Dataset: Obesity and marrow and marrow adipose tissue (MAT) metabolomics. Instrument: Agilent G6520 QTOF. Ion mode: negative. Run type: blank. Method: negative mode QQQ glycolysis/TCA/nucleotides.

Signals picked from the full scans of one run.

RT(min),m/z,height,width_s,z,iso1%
34.54,274.0,4.5e2,6,-,-
34.55,350.9,2.6e2,6,-,-
34.57,585.3,2.8e2,8,-,-
34.59,294.9,4.3e2,7,-,-
34.59,513.3,3.2e2,10,-,-
34.59,250.0,3.1e2,12,-,-
34.60,253.2,4.5e2,7,-,-
34.63,259.9,4.3e2,15,-,-
34.67,153.9,3.8e2,14,-,-
34.68,253.1,3.3e2,11,-,-
34.68,208.1,3.2e2,9,-,-
34.70,174.0,4.9e2,37,-,-
34.70,331.0,3.5e2,13,-,-
34.70,335.9,2.9e2,10,-,-
34.72,112.1,3.5e2,7,-,-
34.73,265.1,4.6e2,17,-,-
34.73,171.1,4.0e2,13,-,-
34.73,337.9,3.7e2,18,-,-
34.78,309.1,2.8e2,24,-,-
34.80,472.1,3.5e2,10,-,-
34.82,517.3,3.0e2,13,-,-
34.82,474.8,2.9e2,9,-,-
34.83,274.0,4.6e2,22,-,-
34.87,585.3,2.7e2,12,-,-
34.90,381.0,3.4e2,8,-,-
34.92,261.1,4.4e2,14,-,-
34.92,440.9,2.8e2,9,-,-
34.93,297.1,2.9e2,14,-,-
